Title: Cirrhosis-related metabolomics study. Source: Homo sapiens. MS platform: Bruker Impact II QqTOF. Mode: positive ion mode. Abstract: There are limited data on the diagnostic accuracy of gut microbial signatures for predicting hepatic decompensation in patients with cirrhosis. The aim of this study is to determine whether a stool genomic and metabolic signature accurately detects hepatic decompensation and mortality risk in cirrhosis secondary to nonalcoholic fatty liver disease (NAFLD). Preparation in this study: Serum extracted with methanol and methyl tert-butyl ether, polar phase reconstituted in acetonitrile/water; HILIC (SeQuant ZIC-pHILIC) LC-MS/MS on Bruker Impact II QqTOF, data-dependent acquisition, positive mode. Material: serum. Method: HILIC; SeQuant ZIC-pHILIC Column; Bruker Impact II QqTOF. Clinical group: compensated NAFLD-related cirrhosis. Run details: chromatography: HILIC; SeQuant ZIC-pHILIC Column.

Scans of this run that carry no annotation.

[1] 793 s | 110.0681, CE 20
81.0456 743
82.0525 999
83.0609 855
110.0710 701

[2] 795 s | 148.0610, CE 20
84.0447 999

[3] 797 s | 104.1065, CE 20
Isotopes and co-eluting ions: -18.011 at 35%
104.1075 999

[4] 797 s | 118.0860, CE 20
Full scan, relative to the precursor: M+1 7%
118.0864 999

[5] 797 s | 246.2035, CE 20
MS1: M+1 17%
228.1942 164
246.2058 999

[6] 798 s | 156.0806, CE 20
82.0523 82
83.0603 174
93.0448 114
95.0606 89
110.0716 999
111.0747 62
156.0778 87

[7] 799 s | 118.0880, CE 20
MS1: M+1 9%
72.0811 255
118.0871 999

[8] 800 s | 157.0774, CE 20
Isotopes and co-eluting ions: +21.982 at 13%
82.0527 108
83.0605 220
93.0446 151
95.0603 89
110.0717 999
111.0750 65

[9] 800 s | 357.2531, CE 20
357.2467 999

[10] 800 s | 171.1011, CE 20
68.0499 45
83.0606 121
95.0603 285
96.0679 999
97.0756 165
109.0760 303
124.0886 85
126.1032 174

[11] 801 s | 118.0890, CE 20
118.0864 999

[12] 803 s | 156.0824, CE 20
82.0529 101
83.0605 207
93.0447 133
95.0605 75
110.0716 999
111.0748 87

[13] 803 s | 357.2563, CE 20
357.2477 999

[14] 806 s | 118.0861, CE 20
118.0865 999

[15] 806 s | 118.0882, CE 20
118.0869 999

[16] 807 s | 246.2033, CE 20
70.0653 237
106.0866 216
246.2063 999

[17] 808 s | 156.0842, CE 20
82.0530 70
83.0604 198
93.0449 108
95.0608 73
110.0715 999
111.0752 60

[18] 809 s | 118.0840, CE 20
118.0875 999

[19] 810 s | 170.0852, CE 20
68.0495 73
83.0613 91
95.0607 306
96.0682 999
97.0757 172
109.0758 330
126.1030 214

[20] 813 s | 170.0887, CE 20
83.0605 81
95.0601 255
96.0681 999
97.0749 145
109.0765 344
124.0874 102
125.0710 92
126.1032 179

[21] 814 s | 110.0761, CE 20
81.0438 550
82.0531 999
83.0608 539

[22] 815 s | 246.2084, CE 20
88.0761 257
246.2059 999

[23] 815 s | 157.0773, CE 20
82.0524 95
83.0604 164
93.0449 115
95.0603 95
110.0715 999
111.0746 72

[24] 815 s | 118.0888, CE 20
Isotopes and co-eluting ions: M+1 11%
118.0871 999

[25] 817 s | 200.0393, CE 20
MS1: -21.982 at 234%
98.9755 999

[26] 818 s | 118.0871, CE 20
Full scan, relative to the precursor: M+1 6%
118.0871 999

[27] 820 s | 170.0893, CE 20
95.0607 309
96.0686 999
97.0759 175
109.0760 353
124.0881 182
126.1037 157

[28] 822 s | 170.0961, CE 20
95.0599 300
96.0684 999
97.0761 280
109.0758 426
124.0878 274
126.1031 275
170.0924 493

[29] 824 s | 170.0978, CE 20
68.0492 92
95.0603 251
96.0683 999
97.0747 186
109.0761 282
124.0874 159
126.1033 143
170.0939 357

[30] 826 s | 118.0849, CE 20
118.0868 999

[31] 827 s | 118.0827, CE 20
118.0866 999

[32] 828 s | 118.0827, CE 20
118.0867 999

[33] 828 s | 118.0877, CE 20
118.0869 999

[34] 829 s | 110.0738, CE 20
82.0529 999
83.0621 781

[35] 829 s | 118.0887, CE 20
118.0869 999

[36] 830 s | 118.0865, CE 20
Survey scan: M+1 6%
118.0865 999

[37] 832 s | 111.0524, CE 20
82.0519 999
83.0605 962

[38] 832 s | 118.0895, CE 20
118.0865 999

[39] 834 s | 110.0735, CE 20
82.0528 965
83.0598 999
110.0719 931

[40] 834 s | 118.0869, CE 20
118.0869 999

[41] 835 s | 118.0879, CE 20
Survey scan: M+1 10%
118.0869 999

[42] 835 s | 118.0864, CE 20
118.0865 999

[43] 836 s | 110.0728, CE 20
82.0532 999
110.0704 853

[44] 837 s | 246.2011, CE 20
88.0755 999
228.1974 794

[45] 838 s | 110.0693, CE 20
82.0529 653
83.0611 999

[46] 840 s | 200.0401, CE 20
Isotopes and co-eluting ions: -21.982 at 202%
98.9751 999

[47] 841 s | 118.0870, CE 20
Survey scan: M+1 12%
118.0865 999

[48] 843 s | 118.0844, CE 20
118.0866 999

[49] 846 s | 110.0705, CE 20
82.0528 999

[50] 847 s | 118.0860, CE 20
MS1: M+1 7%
118.0865 999

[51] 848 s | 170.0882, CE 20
96.0679 999
97.0754 300
109.0761 380
124.0867 322
126.1025 424
170.0921 491

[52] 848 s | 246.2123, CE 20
246.2055 999

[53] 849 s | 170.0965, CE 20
95.0605 345
96.0685 999
109.0763 336
124.0855 273

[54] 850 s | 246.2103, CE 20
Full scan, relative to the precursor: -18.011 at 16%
88.0764 999
228.1972 614

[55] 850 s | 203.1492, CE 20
70.0654 999

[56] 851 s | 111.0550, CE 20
82.0521 999

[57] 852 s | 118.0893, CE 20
118.0866 999

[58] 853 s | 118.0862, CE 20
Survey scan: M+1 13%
118.0876 999

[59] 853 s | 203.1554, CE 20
70.0650 999
71.0601 503
116.0709 555

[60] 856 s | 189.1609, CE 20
84.0806 999

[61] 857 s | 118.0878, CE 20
118.0866 999

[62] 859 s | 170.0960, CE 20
96.0682 999
124.0876 312
170.0920 361

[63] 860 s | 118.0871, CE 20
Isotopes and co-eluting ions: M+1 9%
118.0860 999
